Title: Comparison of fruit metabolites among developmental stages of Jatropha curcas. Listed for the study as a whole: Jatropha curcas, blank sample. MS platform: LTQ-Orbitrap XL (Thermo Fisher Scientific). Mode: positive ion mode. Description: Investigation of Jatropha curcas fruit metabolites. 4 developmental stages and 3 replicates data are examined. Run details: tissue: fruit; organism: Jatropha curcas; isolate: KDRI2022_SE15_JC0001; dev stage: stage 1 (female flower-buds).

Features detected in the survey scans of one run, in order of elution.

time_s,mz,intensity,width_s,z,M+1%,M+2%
10,102.091,1.9e6,13,-,-,-
10,130.008,1.0e6,21,-,-,-
21,102.091,1.7e6,12,-,-,-
21,130.008,9.1e5,10,-,-,-
23,177.034,8.8e5,21,-,-,-
25,102.091,1.9e6,11,-,-,-
27,158.003,5.6e6,31,-,-,-
33,158.003,4.9e6,12,-,-,-
33,102.091,1.9e6,13,-,-,-
40,102.091,1.8e6,17,-,-,-
46,130.008,9.0e5,10,-,-,-
48,102.091,2.0e6,12,-,-,-
52,102.091,2.0e6,10,-,-,-
56,130.008,9.5e5,29,-,-,-
58,177.034,8.6e5,10,-,-,-
60,102.091,2.1e6,8,-,-,-
64,102.091,1.9e6,11,-,-,-
75,158.003,4.5e6,55,-,-,-
75,102.091,2.0e6,10,-,-,-
96,102.091,2.2e6,19,-,-,-
113,177.034,8.6e5,170,-,-,-
115,158.003,3.7e6,33,-,-,-
144,102.091,2.5e6,19,-,-,-
156,158.003,3.1e6,28,-,-,-
160,102.091,2.6e6,16,-,-,-
164,121.122,1.1e6,10,-,-,-
174,102.091,2.7e6,12,-,-,-
177,158.003,2.9e6,6,-,-,-
177,102.091,2.4e6,13,-,-,-
181,158.003,3.0e6,41,-,-,-
193,102.091,3.0e6,20,-,-,-
195,121.122,1.5e6,18,-,-,-
201,102.091,2.4e6,10,-,-,-
201,121.122,1.4e6,6,-,-,-
211,102.091,3.0e6,14,-,-,-
212,121.122,1.6e6,11,-,-,-
218,102.091,3.1e6,8,-,-,-
218,158.003,2.4e6,15,-,-,-
218,121.122,1.6e6,12,-,-,-
230,102.091,3.1e6,19,-,-,-
237,102.091,2.9e6,8,-,-,-
241,102.091,2.8e6,11,-,-,-
241,158.003,2.6e6,15,-,-,-
249,121.122,1.6e6,10,-,-,-
253,158.003,2.3e6,21,-,-,-
260,121.122,1.6e6,11,-,-,-
268,102.091,2.8e6,19,-,-,-
272,121.122,1.7e6,38,1,7,-
274,102.091,3.0e6,8,-,-,-
277,102.091,2.8e6,11,-,-,-
279,153.033,1.3e6,6,-,-,-
283,129.040,1.2e6,7,-,-,-
284,151.035,4.4e7,6,-,-,-
284,110.009,2.3e7,5,-,-,-
287,170.066,1.1e7,11,-,-,-
287,128.019,4.4e6,9,-,-,-
291,129.040,2.5e6,10,-,-,-
293,110.009,4.0e7,6,1,12,14
293,156.014,3.6e6,13,-,-,-
296,110.009,4.5e7,6,1,14,-
296,170.066,1.7e7,16,1,6,1
296,423.955,1.6e6,24,1,46,-
297,153.033,9.4e6,7,-,-,-
297,169.046,3.3e6,25,1,3,12
297,268.948,9.0e5,25,-,-,-
299,110.009,4.3e7,6,1,14,17
299,128.019,7.0e6,18,1,13,-
302,309.975,9.9e5,25,-,-,-
303,151.035,7.3e7,9,1,5,14
303,110.009,5.3e7,7,1,3,14
303,170.066,1.8e7,10,1,12,14
303,223.989,1.7e7,25,1,26,27
303,265.016,1.2e7,27,1,25,31
303,284.047,5.7e6,27,1,24,27
303,156.014,4.4e6,13,-,-,-
303,242.000,3.8e6,25,1,23,27
303,129.040,3.3e6,15,-,-,-
303,200.973,1.5e6,22,1,22,29
303,243.020,1.4e6,25,-,-,-
303,130.017,9.5e5,25,-,-,-
303,187.082,9.0e5,32,1,13,15
303,182.963,8.9e5,24,-,-,-
303,147.050,8.7e5,24,-,-,-
305,152.036,9.1e6,27,1,8,-
306,110.009,4.6e7,7,1,3,15
306,111.010,6.2e6,9,1,5,3
308,110.009,3.2e7,6,-,-,-
308,154.014,1.3e6,5,2,22,-
309,102.091,1.4e6,6,-,-,-
311,147.113,1.6e6,5,1,19,-
311,133.500,1.4e6,7,-,-,-
311,142.506,1.0e6,8,-,-,-
311,163.019,8.6e5,7,2,25,-
314,202.997,3.5e6,9,1,5,14
320,174.886,2.8e6,6,-,-,-
320,102.091,2.5e6,13,1,6,-
322,164.074,1.4e6,22,1,6,4
322,196.868,9.9e5,6,-,-,-
324,212.842,3.3e6,7,-,-,-
324,124.923,1.1e6,6,-,-,-
